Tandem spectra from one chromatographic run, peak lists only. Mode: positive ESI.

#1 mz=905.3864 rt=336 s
strong (>30%): 615.2253 616.2280
medium (5-30%): 89.0579 102.0676 124.0795 131.0662 133.0838 166.0854 177.1100 311.1441 340.0790 490.1448 491.1485 617.2321 780.3036
weak (<5%): 97.0632 113.0574 123.0418 146.0922 155.0968 157.0809 168.1032 183.0580 197.0745 209.0744 221.1322 232.1293 492.1431 603.2347 613.2146 781.3085 784.3418 902.3547 903.3696 903.4341 905.3835

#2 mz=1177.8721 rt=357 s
strong (>30%): 357.2751
medium (5-30%): 339.2647 358.2783 375.2852 785.5833 786.5870
weak (<5%): 359.2811 376.2887

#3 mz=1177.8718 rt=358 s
strong (>30%): 357.2748
medium (5-30%): 339.2646 358.2782 375.2851 785.5820 786.5859
weak (<5%): 359.2807 373.2692 376.2883

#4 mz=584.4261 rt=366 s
strong (>30%): 144.0633
medium (5-30%): 89.0577 102.0661 123.0393 126.0538 133.0843 145.0664 177.1116 181.0827 337.0995
weak (<5%): 95.0841 123.0774 137.0560 179.1045 209.0768 267.1194

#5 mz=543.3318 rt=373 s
strong (>30%): 165.0895 245.0453
medium (5-30%): 89.0588 123.0394 166.0926 181.0817 246.0491
weak (<5%): 102.0675 109.0648 109.0997 123.0781 133.0828 139.0741 149.0947 153.0897 177.0896 177.1089 179.1048 195.0985 197.0775 209.0774 235.1296 237.1062

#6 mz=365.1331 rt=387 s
strong (>30%): 365.1326
medium (5-30%): 97.0621 107.0884 111.0795 119.0826 121.0985 123.0405 123.0795 133.0979 137.0573 137.0934 139.0054 139.0741 159.1154 162.0988 179.1014 191.0639 193.0780 209.0819 217.1060 237.1075 251.1239 277.1797 309.1550 363.2517
weak (<5%): 95.0479 127.0384 135.1137 153.0202 165.0913 171.0115 175.1084 207.0597 265.1328 319.1549

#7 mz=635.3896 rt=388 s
strong (>30%): 635.3925
medium (5-30%): 89.0590 123.0402 123.0773 133.0827 154.0837 177.1119 295.1140 295.1486 329.1541 365.1358 577.3884
weak (<5%): 99.0417 113.0594 124.0770 137.0563 137.0933 142.0895 144.0757 146.0914 169.0862 175.0956 177.0865 179.1049 181.0818 195.1012 197.0774 223.0910 237.1073 251.1210 255.1192 293.1304 321.1300 353.1900 393.2135 454.3512

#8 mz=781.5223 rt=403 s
strong (>30%): 781.5224
weak (<5%): 89.0574 97.0625 111.0793 113.0567 115.0750 123.0406 123.0805 133.0862 135.0783 137.0550 167.0673 177.1101 181.0804 193.0821 197.0742 210.1129 211.0917 223.0907 237.1063 253.1033 293.1342 295.1491 311.1399 365.1414 367.1780 385.1800 415.1853 425.2158 437.2139 439.2192 441.2069 779.3884 779.4309 779.5102 779.9368

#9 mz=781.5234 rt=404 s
strong (>30%): 781.5226
weak (<5%): 89.0585 97.0635 123.0410 123.0799 133.0842 137.0568 139.0725 157.0837 163.0723 165.0892 169.0848 177.0854 177.1105 179.0645 181.0832 193.0797 197.0781 209.0760 211.0943 237.1082 251.0866 253.1033 261.1450 309.1628 311.1476 349.1944 353.1552 365.1505 369.1834 381.1862 401.2122 437.2083 483.2550 779.3986 779.4507

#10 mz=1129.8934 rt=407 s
strong (>30%): 359.2923
medium (5-30%): 341.2819 360.2956
weak (<5%): 195.1365 323.2711 342.2853 361.2987

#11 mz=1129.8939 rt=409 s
strong (>30%): 359.2919
medium (5-30%): 341.2816 360.2958
weak (<5%): 149.1308 163.1463 323.2713 342.2847 361.2997

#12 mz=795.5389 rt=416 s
strong (>30%): 795.5394
weak (<5%): 89.0585 95.0488 97.0625 99.0424 123.0413 131.0695 133.0862 137.0570 139.0761 157.0844 165.0882 177.1111 181.0810 193.0808 195.0969 197.0760 207.0972 209.0753 211.0945 221.1140 235.0902 237.1097 251.1189 253.1398 255.1219 267.1165 271.1123 295.1461 323.1419 329.1548 341.1582 367.1715 403.1912 792.4427 793.5245

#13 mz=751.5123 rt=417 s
strong (>30%): 751.5132
weak (<5%): 89.0607 97.0641 111.0778 123.0414 123.0790 133.0835 137.0581 153.0874 179.0675 181.0819 183.0609 195.0952 197.0777 209.0764 211.0939 221.0757 221.1133 223.0946 235.1299 237.1086 255.1182 267.1205 271.1124 311.1469 323.1417 329.1550 339.2676 341.2664 357.2762 359.2881 375.2864 385.1871 415.1963 749.4216 749.4940

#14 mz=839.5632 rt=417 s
strong (>30%): 839.5653
weak (<5%): 89.0603 97.0624 102.0642 113.0583 123.0397 131.0684 133.0839 137.0560 157.0826 166.0869 177.1091 179.0672 181.0820 193.0825 197.0757 209.0768 223.0929 235.1281 251.1206 253.1035 263.1211 267.1172 269.1337 293.1313 311.1436 397.1827 403.1891 409.1811 415.1911 443.2250 459.2169 837.4106 837.4740 837.5420 837.7152

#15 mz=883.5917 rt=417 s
strong (>30%): 883.5900
weak (<5%): 89.0585 123.0414 133.0839 137.0564 153.0907 157.0838 165.0884 179.0640 179.1015 181.0792 193.0797 195.0970 197.0765 207.0969 221.1349 223.0959 237.1072 253.1049 253.1354 255.1181 267.1208 321.2758 339.1384 355.1786 409.1939 469.2362 879.6342 881.4439 881.5737

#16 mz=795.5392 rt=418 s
strong (>30%): 795.5390
weak (<5%): 123.0401 133.0835 137.0553 177.1077 181.0826 237.1094 793.4452 793.5151

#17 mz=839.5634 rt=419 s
strong (>30%): 839.5640
weak (<5%): 123.0408 123.0799 133.0839 177.1107 836.6183

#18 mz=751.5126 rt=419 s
strong (>30%): 751.5118
weak (<5%): 123.0783 133.0853 749.4932

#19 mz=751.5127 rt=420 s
strong (>30%): 751.5121
weak (<5%): 133.0838

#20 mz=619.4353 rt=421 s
strong (>30%): 619.4352
weak (<5%): 393.9685 477.9812 540.0011 617.4230

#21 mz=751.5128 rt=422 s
strong (>30%): 751.5131

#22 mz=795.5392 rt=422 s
strong (>30%): 795.5388
weak (<5%): 133.0845

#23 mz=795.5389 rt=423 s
strong (>30%): 795.5389
weak (<5%): 133.0851

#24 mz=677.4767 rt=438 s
strong (>30%): 677.4768
weak (<5%): 89.0596 123.0417 123.0793 123.1147 133.0837 137.0554 137.0941 165.0909 169.0828 177.1097 181.0836 193.0811 195.0974 197.0791 209.0765 211.0942 223.0910 237.1087 249.1095 253.1399 255.1177 277.1379 281.1337 283.1177 295.1445 329.1534 349.1671 355.2780 357.1525 381.1831 407.1904 419.3093 675.3270 675.3836 675.4615

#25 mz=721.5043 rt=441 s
strong (>30%): 721.5052
weak (<5%): 89.0587 97.0632 111.0428 113.0574 123.0412 123.0797 133.0862 137.0564 137.0918 165.0906 166.0883 177.1137 183.0639 193.0836 195.0996 197.0765 209.0778 223.0906 237.1090 251.1298 253.1051 255.1202 267.1157 271.1143 295.1493 307.1524 323.1451 329.1524 345.1459 357.1497 385.1800 401.1785 415.1937 457.2017 719.3847

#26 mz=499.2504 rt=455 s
strong (>30%): 109.0637 109.1012 121.0603 123.0409 123.0782 123.1160 137.0553 139.0776 151.0710 163.0742 165.0529 177.0878 179.1038 181.0809 183.0637 193.0831 195.0983 197.0767 209.0785 235.1291 237.1085 251.1237 253.1027 255.1152 267.1163 295.1488 309.1645 497.2657 497.3192
medium (5-30%): 97.0623 111.0804 141.0893 191.1028 221.1147 223.0938 325.1611

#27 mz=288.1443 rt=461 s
strong (>30%): 147.0649 173.0621 175.0410 187.0419 189.0571
medium (5-30%): 73.0461 91.0555 97.0620 99.0075 113.0213 115.0387 121.0987 123.0806 129.0564 131.0335 131.0693 133.0143 145.0329 149.0444 151.0226 157.0324 159.0494 161.0260 171.0478 173.0276 174.0268 174.0625 176.0417 177.0370 188.0430 190.0585 191.0374 191.0738 209.0472
weak (<5%): 135.0269 159.0118

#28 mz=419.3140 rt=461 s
strong (>30%): 165.0893
medium (5-30%): 95.0877 97.0649 99.0438 101.0589 105.0682 109.0638 111.0798 113.0589 121.0613 123.0406 123.0777 125.0589 131.0710 135.0781 137.0555 137.0942 139.0719 149.0945 165.0536 166.0926 175.1129 177.0895 189.1281 191.1071 237.1164 237.1456 361.1994 361.2737 417.2629 417.2932 419.3103
weak (<5%): 141.0557 141.0882 153.0546 221.0760

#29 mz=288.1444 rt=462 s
strong (>30%): 147.0645 171.0461 173.0267 173.0632 175.0415 187.0419 189.0569
medium (5-30%): 73.0463 91.0552 99.0076 109.0636 113.0224 115.0387 117.0193 123.0793 129.0542 131.0339 131.0704 133.0125 135.0282 145.0309 148.0674 149.0433 151.0232 157.0309 161.0256 172.0477 174.0276 174.0629 176.0436 177.0380 188.0407 190.0585 191.0376 191.0717 207.0695

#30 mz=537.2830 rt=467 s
strong (>30%): 509.2903 537.2843
medium (5-30%): 437.2715 510.2907 522.2590
weak (<5%): 97.0656 115.0740 123.0418 123.0796 169.0858 177.0895 179.1044 181.0829 191.0667 193.0818 195.0984 221.1149 223.0934 235.1296 237.1115 249.1097 251.1247 253.1359 293.1344 295.1128 295.1538 309.1350 407.2239 422.2462 436.2543 449.2344 450.2786 465.3005 508.2467 511.2941 535.3315

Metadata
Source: Homo sapiens
MS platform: maXis
Study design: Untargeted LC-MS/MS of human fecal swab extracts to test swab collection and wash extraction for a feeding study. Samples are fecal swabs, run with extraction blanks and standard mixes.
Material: feces (swab extract)
Method: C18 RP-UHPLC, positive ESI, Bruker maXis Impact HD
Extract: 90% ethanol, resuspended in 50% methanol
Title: feeding study
Tags: human, fecal, swab wash test
